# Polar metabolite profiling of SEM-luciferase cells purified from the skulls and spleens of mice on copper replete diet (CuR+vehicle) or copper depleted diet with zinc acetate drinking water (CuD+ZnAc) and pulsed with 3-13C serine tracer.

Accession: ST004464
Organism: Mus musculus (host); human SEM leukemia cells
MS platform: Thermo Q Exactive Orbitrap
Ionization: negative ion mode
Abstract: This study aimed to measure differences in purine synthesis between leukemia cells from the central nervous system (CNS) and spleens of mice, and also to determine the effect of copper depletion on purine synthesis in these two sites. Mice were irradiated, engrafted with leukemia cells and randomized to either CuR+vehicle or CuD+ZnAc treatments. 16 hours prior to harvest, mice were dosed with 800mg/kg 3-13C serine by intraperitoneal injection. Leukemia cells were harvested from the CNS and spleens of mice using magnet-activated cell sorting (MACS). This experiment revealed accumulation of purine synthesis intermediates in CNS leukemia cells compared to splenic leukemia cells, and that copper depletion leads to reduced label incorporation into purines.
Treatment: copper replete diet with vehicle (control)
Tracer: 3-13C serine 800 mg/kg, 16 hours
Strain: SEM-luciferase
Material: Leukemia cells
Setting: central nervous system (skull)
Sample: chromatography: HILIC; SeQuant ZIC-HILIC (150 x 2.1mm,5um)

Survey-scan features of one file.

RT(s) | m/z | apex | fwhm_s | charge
698 | 539.986 | 9.9e5 | 13 | -
698 | 247.058 | 9.3e5 | 14 | -
698 | 380.545 | 9.2e5 | 12 | -
698 | 216.910 | 6.5e5 | 10 | -
698 | 313.983 | 6.0e5 | 8 | -
698 | 275.019 | 5.1e5 | 9 | -
698 | 494.929 | 4.4e5 | 14 | -
698 | 174.938 | 3.6e5 | 12 | -
698 | 194.938 | 3.1e5 | 18 | -
698 | 281.250 | 1.9e5 | 34 | -
698 | 108.022 | 1.9e5 | 12 | -
699 | 124.017 | 4.5e6 | 13 | -
699 | 463.006 | 6.6e5 | 10 | -
699 | 220.506 | 5.2e5 | 14 | -
699 | 207.031 | 2.3e5 | 22 | -
700 | 125.025 | 4.0e6 | 13 | 1
700 | 365.038 | 9.6e5 | 13 | -
700 | 431.016 | 6.6e5 | 12 | -
700 | 319.990 | 3.2e5 | 12 | -
700 | 925.991 | 2.7e5 | 8 | -
700 | 304.080 | 2.1e5 | 9 | -
700 | 327.181 | 1.5e5 | 8 | -
702 | 362.052 | 1.8e6 | 16 | -
702 | 396.972 | 6.0e5 | 9 | -
702 | 464.001 | 5.5e5 | 14 | -
702 | 172.026 | 5.4e5 | 13 | -
702 | 331.032 | 2.4e5 | 21 | -
702 | 185.969 | 2.4e5 | 17 | -
702 | 540.989 | 1.9e5 | 5 | -
703 | 505.066 | 3.5e5 | 16 | -
703 | 125.020 | 3.5e5 | 10 | -
703 | 456.994 | 2.6e5 | 10 | -
703 | 353.006 | 2.5e5 | 9 | -
703 | 158.010 | 2.4e5 | 17 | -
703 | 129.031 | 2.3e5 | 13 | -
703 | 561.970 | 2.3e5 | 8 | -
703 | 237.125 | 1.8e5 | 15 | -
704 | 333.048 | 3.8e6 | 25 | 1
704 | 114.056 | 7.3e5 | 7 | -
704 | 96.978 | 4.8e5 | 62 | -
704 | 187.098 | 3.5e5 | 49 | -
704 | 337.043 | 2.7e5 | 15 | -
705 | 153.992 | 2.2e6 | 10 | -
705 | 106.992 | 5.3e5 | 12 | -
705 | 461.905 | 4.2e5 | 7 | -
705 | 319.032 | 3.3e5 | 8 | -
705 | 95.014 | 3.0e5 | 40 | -
705 | 233.031 | 2.8e5 | 6 | -
705 | 170.010 | 2.8e5 | 24 | -
705 | 166.052 | 2.7e5 | 88 | -
705 | 365.996 | 2.6e5 | 5 | -
705 | 215.987 | 2.0e5 | 6 | -
707 | 211.002 | 7.7e5 | 13 | -
707 | 131.035 | 6.8e5 | 15 | -
709 | 290.969 | 3.5e6 | 13 | -
709 | 191.010 | 8.9e5 | 9 | -
709 | 308.980 | 7.8e5 | 32 | -
710 | 503.961 | 7.5e5 | 17 | -
710 | 140.998 | 3.8e5 | 7 | -
711 | 181.014 | 1.6e6 | 16 | -
711 | 241.013 | 5.9e5 | 9 | -
711 | 277.057 | 5.8e5 | 12 | -
711 | 533.061 | 4.3e5 | 7 | -
712 | 359.027 | 1.2e6 | 20 | -
712 | 154.985 | 1.0e6 | 20 | -
712 | 259.023 | 1.0e6 | 15 | -
712 | 123.994 | 6.9e5 | 12 | -
713 | 197.995 | 4.5e6 | 27 | -
713 | 402.013 | 4.4e6 | 14 | -
713 | 391.034 | 4.2e6 | 35 | 1
713 | 78.959 | 1.6e6 | 19 | -
713 | 112.988 | 1.4e6 | 20 | -
714 | 107.992 | 4.5e6 | 20 | -
714 | 85.030 | 2.3e6 | 39 | -
714 | 375.039 | 1.7e6 | 21 | -
714 | 197.970 | 1.6e6 | 16 | -
714 | 174.013 | 1.5e6 | 14 | -
714 | 390.038 | 1.2e6 | 17 | -
714 | 139.990 | 8.7e5 | 23 | -
714 | 406.994 | 5.1e5 | 9 | -
714 | 197.003 | 4.5e5 | 10 | -
714 | 130.052 | 3.0e5 | 9 | -
716 | 197.913 | 2.6e6 | 22 | -
716 | 153.945 | 1.9e6 | 7 | -
716 | 168.991 | 1.7e6 | 5 | -
716 | 153.988 | 1.7e6 | 22 | -
716 | 138.990 | 5.5e5 | 8 | -
716 | 259.047 | 5.1e5 | 12 | -
717 | 604.073 | 3.6e6 | 15 | 1
717 | 126.986 | 2.4e6 | 20 | -
717 | 87.009 | 2.4e6 | 30 | -
717 | 107.996 | 2.1e6 | 16 | -
717 | 191.011 | 1.7e6 | 10 | -
717 | 161.036 | 1.0e6 | 16 | -
717 | 421.064 | 9.8e5 | 8 | -
717 | 453.090 | 5.7e5 | 30 | -
717 | 264.953 | 4.7e5 | 43 | -
718 | 198.064 | 2.8e6 | 22 | -
718 | 301.532 | 1.1e6 | 12 | -
718 | 339.994 | 9.9e5 | 16 | -
718 | 98.991 | 8.8e5 | 15 | -
718 | 200.995 | 8.5e5 | 17 | -
718 | 95.014 | 6.8e5 | 16 | -
718 | 374.043 | 4.8e5 | 13 | -
719 | 294.995 | 3.0e6 | 22 | -
719 | 214.986 | 2.2e6 | 34 | -
719 | 215.978 | 1.3e6 | 38 | -
719 | 247.010 | 8.9e5 | 15 | -
719 | 96.004 | 8.3e5 | 23 | -
719 | 167.989 | 6.7e5 | 24 | -
719 | 92.998 | 4.8e5 | 15 | -
720 | 153.992 | 4.6e6 | 17 | -
720 | 154.994 | 2.6e6 | 20 | -
720 | 107.000 | 1.7e6 | 15 | -
720 | 153.947 | 1.5e6 | 23 | -
720 | 164.018 | 1.5e6 | 16 | -
720 | 106.993 | 1.4e6 | 15 | -
720 | 154.050 | 1.2e6 | 15 | -
720 | 154.010 | 1.0e6 | 19 | -
720 | 122.025 | 8.1e5 | 17 | -
720 | 293.998 | 7.4e5 | 23 | -
720 | 91.717 | 7.1e5 | 22 | -
720 | 107.026 | 6.4e5 | 20 | -
720 | 344.979 | 5.6e5 | 20 | -
720 | 140.982 | 4.9e5 | 12 | -
721 | 169.992 | 4.0e6 | 44 | -
721 | 236.998 | 1.7e6 | 17 | -
721 | 418.964 | 1.1e6 | 15 | -
721 | 155.977 | 9.5e5 | 19 | -
721 | 137.998 | 8.7e5 | 23 | -
721 | 91.718 | 6.0e5 | 13 | -
722 | 80.965 | 3.1e6 | 52 | -
722 | 156.996 | 2.7e6 | 22 | -
722 | 219.969 | 2.3e6 | 21 | -
722 | 124.999 | 9.2e5 | 21 | -
722 | 124.987 | 8.5e5 | 13 | -
724 | 156.001 | 3.3e6 | 21 | -
724 | 460.902 | 2.3e6 | 45 | -
724 | 474.899 | 1.2e6 | 13 | -
724 | 82.996 | 1.1e6 | 20 | -
724 | 372.972 | 8.3e5 | 22 | -
724 | 166.054 | 4.7e5 | 12 | -
724 | 100.041 | 4.0e5 | 13 | -
724 | 126.010 | 4.0e5 | 8 | -
725 | 197.911 | 2.0e6 | 5 | -
725 | 198.060 | 1.9e6 | 21 | -
725 | 197.963 | 8.9e5 | 15 | -
725 | 109.996 | 7.5e5 | 20 | -
725 | 197.957 | 7.3e5 | 13 | -
725 | 152.036 | 5.5e5 | 7 | -
726 | 107.000 | 1.3e6 | 13 | -
726 | 459.907 | 7.2e5 | 32 | -
726 | 153.974 | 4.2e5 | 8 | -
727 | 226.019 | 1.6e6 | 39 | -
728 | 185.987 | 3.8e5 | 16 | -
729 | 381.050 | 1.1e6 | 17 | -
729 | 126.002 | 3.2e5 | 9 | -
731 | 337.043 | 7.2e5 | 13 | -
731 | 461.905 | 3.6e5 | 9 | -
731 | 201.987 | 3.6e5 | 8 | -
731 | 178.993 | 3.4e5 | 22 | -
731 | 215.986 | 2.5e5 | 10 | -
732 | 349.043 | 5.7e5 | 14 | -
732 | 369.001 | 3.6e5 | 10 | -
732 | 560.037 | 2.6e5 | 12 | -
733 | 464.075 | 7.9e5 | 13 | -
733 | 461.059 | 7.7e5 | 15 | -
733 | 305.083 | 3.9e5 | 7 | -
733 | 380.053 | 3.6e5 | 12 | -
733 | 350.977 | 2.6e5 | 85 | -
734 | 190.949 | 2.2e5 | 12 | -
735 | 83.014 | 6.8e5 | 30 | -
735 | 286.069 | 4.4e5 | 12 | -
735 | 219.052 | 2.7e5 | 20 | -
735 | 116.072 | 2.0e5 | 22 | -
736 | 304.080 | 2.4e6 | 10 | -
736 | 463.072 | 2.4e6 | 13 | -
736 | 339.058 | 1.9e6 | 14 | 1
736 | 319.032 | 1.1e6 | 14 | -
736 | 288.919 | 1.0e6 | 27 | -
736 | 259.047 | 7.3e5 | 16 | -
736 | 484.051 | 5.6e5 | 13 | -
736 | 267.073 | 5.0e5 | 16 | -
736 | 257.031 | 3.8e5 | 14 | -
736 | 208.536 | 3.6e5 | 9 | -
736 | 73.030 | 3.2e5 | 13 | -
736 | 173.082 | 2.1e5 | 81 | -
738 | 135.051 | 5.7e5 | 43 | -
738 | 86.025 | 3.1e5 | 34 | -
738 | 449.059 | 3.0e5 | 13 | -
738 | 233.031 | 2.7e5 | 7 | -
738 | 118.999 | 2.7e5 | 79 | -
738 | 208.986 | 2.4e5 | 16 | -
738 | 190.037 | 2.3e5 | 33 | -
738 | 318.048 | 2.1e5 | 19 | -
738 | 287.924 | 2.1e5 | 14 | -
738 | 184.986 | 1.6e5 | 8 | -
738 | 441.072 | 1.5e5 | 9 | -
739 | 152.996 | 4.9e5 | 76 | -
739 | 259.985 | 3.8e5 | 77 | -
